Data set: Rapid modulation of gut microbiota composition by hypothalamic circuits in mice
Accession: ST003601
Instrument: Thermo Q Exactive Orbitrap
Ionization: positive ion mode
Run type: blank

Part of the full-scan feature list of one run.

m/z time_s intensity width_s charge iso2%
351.1499 975 1.9e5 16 - -
329.1683 975 1.6e5 16 - -
383.0875 975 1.3e5 16 - -
405.0693 975 1.3e5 16 - -
351.1376 975 1.1e5 16 - -
286.9942 975 1.1e5 19 - -
373.1318 975 9.0e4 16 - -
203.0438 975 8.7e4 16 - -
186.0665 975 7.4e4 16 - -
395.1139 975 7.2e4 16 - -
156.0767 975 6.5e4 19 - -
88.0595 975 4.7e4 13 - -
385.0879 975 3.4e4 16 - -
235.0601 975 2.4e4 16 - -
407.0690 975 2.3e4 13 - -
134.0712 975 2.0e4 42 - -
169.0456 975 1.6e4 39 - -
265.0123 978 2.0e5 19 - -
60.0810 978 2.0e5 26 - -
118.0862 978 1.9e5 87 - -
233.0626 978 1.3e5 19 - -
167.0921 978 1.2e5 16 - -
165.0938 978 1.1e5 16 - -
225.0253 978 9.6e4 19 - -
373.1191 978 8.9e4 16 - -
282.0024 978 8.8e4 19 - -
490.0468 978 8.8e4 16 - -
254.9837 978 7.6e4 22 - -
250.0526 978 7.4e4 22 - -
255.0444 978 6.6e4 19 - -
272.0347 978 6.1e4 19 - -
136.0616 978 5.3e4 32 - -
279.0282 978 4.7e4 19 - -
458.0967 978 4.4e4 16 - -
267.0126 978 3.8e4 26 - -
94.0450 978 3.5e4 51 - -
306.0155 978 3.2e4 19 - -
515.2177 978 3.2e4 13 - -
117.0757 978 3.2e4 13 - -
110.0083 978 2.9e4 68 - -
123.0403 978 2.9e4 51 - -
480.0915 978 2.8e4 16 - -
118.0661 978 2.6e4 61 - -
247.0781 978 2.3e4 16 - -
186.0726 978 2.2e4 16 - -
208.0483 978 2.2e4 16 - -
340.0216 978 2.1e4 16 - -
264.0155 978 2.0e4 16 - -
354.9815 978 1.9e4 16 - -
374.0135 978 1.4e4 16 - -
260.0335 978 1.4e4 16 - -
208.1331 978 1.2e4 26 - -
124.1001 981 1.2e5 216 - -
294.0291 981 1.1e5 22 - -
303.9844 981 5.9e4 22 - -
272.0469 981 4.4e4 22 - -
277.0388 981 3.6e4 16 - -
361.9430 981 2.0e4 16 - -
131.1178 981 1.7e4 41 - -
196.1260 981 1.6e4 38 - -
477.3097 981 1.5e4 29 - -
79.0304 981 1.5e4 22 - -
139.1227 981 1.4e4 22 - -
94.0525 985 3.8e5 19 - -
165.0509 985 2.1e5 61 1 16
192.0616 985 1.2e5 61 1 18
152.0359 985 9.7e4 58 - -
206.0773 985 1.7e4 58 - -
124.0586 985 1.7e4 113 - -
268.0360 985 1.4e4 19 - -
64.0023 985 1.3e4 58 - -
74.0601 988 3.6e5 38 1 -
371.1890 988 1.0e5 16 - -
371.1769 988 5.1e4 13 - -
211.1916 988 3.5e4 96 - -
393.1711 988 3.3e4 19 - -
215.1252 988 2.8e4 83 - -
100.0722 988 2.3e4 55 - -
146.0924 988 1.9e4 183 - -
114.0549 988 1.8e4 145 - -
160.1332 988 1.4e4 68 - -
185.1343 991 2.2e5 23 - -
167.1035 991 1.4e5 13 - -
89.0708 991 5.8e4 58 - -
403.1263 991 5.7e4 16 - -
189.0521 991 2.3e4 45 - -
189.0986 991 2.2e4 16 - -
108.0573 991 2.1e4 74 - -
240.1438 991 2.0e4 434 - -
170.1287 991 2.0e4 77 - -
292.0737 991 1.5e4 13 - -
67.0418 994 4.1e5 55 - -
94.0525 994 3.9e5 32 - -
122.0843 994 3.1e5 16 - -
96.0637 994 3.1e5 52 - -
553.3668 994 2.7e5 13 - -
173.0784 994 2.7e5 273 1 -
229.0908 994 2.3e5 19 - -
138.1053 994 2.2e5 13 - -
187.1312 994 2.0e5 16 - -
69.0448 994 1.8e5 272 - -
285.0515 994 1.7e5 13 - -
423.1658 994 1.4e5 13 - -
223.0828 994 1.4e5 19 - -
61.0287 994 1.2e5 102 - -
307.0335 994 8.2e4 19 - -
368.2422 994 8.0e4 13 - -
575.3490 994 7.6e4 13 - -
206.1057 994 7.3e4 19 - -
476.2065 994 6.9e4 13 - -
253.1016 994 6.5e4 13 - -
311.1182 994 5.9e4 19 - -
305.0760 994 3.8e4 19 - -
275.0837 994 3.7e4 13 - -
287.0519 994 3.4e4 13 - -
413.2100 994 3.3e4 13 - -
280.0726 994 3.2e4 13 - -
299.1824 994 3.0e4 80 - -
275.0226 994 2.4e4 16 - -
91.0290 994 2.3e4 193 - -
206.1120 994 2.3e4 13 - -
299.0669 994 2.0e4 13 - -
156.1131 994 1.8e4 135 - -
70.0652 994 1.7e4 125 - -
168.1131 994 1.6e4 115 - -
115.0946 994 1.5e4 173 - -
222.1123 994 1.4e4 67 - -
66.0340 997 2.5e5 315 - -
292.0863 997 2.1e5 26 - -
270.1044 997 1.8e5 19 - -
81.0472 997 1.2e5 32 - -
343.0682 997 6.0e4 16 - -
81.0252 997 4.7e4 65 - -
302.0416 997 4.0e4 16 - -
308.0601 997 3.9e4 19 - -
275.0962 997 3.9e4 19 - -
245.0647 997 3.6e4 16 - -
297.0046 997 3.4e4 19 - -
326.0546 997 3.0e4 16 - -
146.1651 997 2.8e4 26 - -
316.0493 997 2.6e4 19 - -
305.0855 997 2.5e4 19 - -
265.0672 997 2.1e4 16 - -
314.0683 997 2.0e4 16 - -
83.0742 997 2.0e4 74 - -
243.0856 997 1.8e4 16 - -
327.0577 997 1.7e4 19 - -
216.1593 997 1.7e4 42 - -
106.0862 997 1.7e4 77 - -
144.0655 997 1.5e4 26 - -
170.0925 997 1.3e4 32 - -
138.1026 997 1.2e4 48 - -
377.0639 1001 4.1e4 26 - -
324.0236 1001 3.3e4 23 - -
71.0604 1001 1.4e4 77 - -
135.0667 1001 1.2e4 26 - -
156.0653 1001 1.1e4 13 - -
136.0616 1004 6.5e4 19 - -
142.0863 1004 1.8e4 99 - -
61.0287 1007 1.3e5 35 - -
241.0017 1007 7.2e4 19 - -
142.9385 1007 6.9e4 19 - -
243.9413 1007 3.5e4 13 - -
135.0028 1007 2.1e4 13 - -
236.9067 1007 1.7e4 13 - -
126.0548 1007 1.7e4 100 - -
304.8940 1007 1.5e4 13 - -
182.1539 1007 1.0e4 23 - -
192.9444 1011 1.4e5 16 - -
142.1226 1011 7.2e4 379 - -
164.1069 1011 1.5e4 68 - -
74.0601 1014 3.7e5 10 - -
200.9723 1014 1.5e4 23 - -
140.0702 1014 1.1e4 26 - -
83.0395 1017 1.1e5 19 - -
155.1188 1017 4.9e4 16 - -
331.2158 1017 4.6e4 13 - -
223.1018 1017 4.4e4 16 - -
240.0916 1017 3.2e4 16 - -
198.0874 1017 2.9e4 19 - -
269.0671 1017 2.4e4 16 - -
245.0835 1017 2.1e4 26 - -
152.1182 1017 1.5e4 42 - -
171.1128 1017 1.3e4 16 - -
154.1299 1020 3.0e5 13 - -
309.2463 1020 2.6e5 13 - -
255.0515 1020 2.3e5 22 - -
331.2281 1020 1.9e5 16 - -
363.1655 1020 1.8e5 16 - -
90.0945 1020 1.2e5 16 - -
136.1001 1020 1.2e5 16 - -
157.1311 1020 8.6e4 16 - -
353.2100 1020 5.7e4 16 - -
147.1127 1020 5.2e4 13 - -
275.0760 1020 5.2e4 22 - -
580.2818 1020 5.0e4 13 - -
375.1921 1020 3.4e4 13 - -
365.1662 1020 3.3e4 16 - -
399.1423 1020 3.1e4 13 - -
296.0547 1020 3.1e4 19 - -
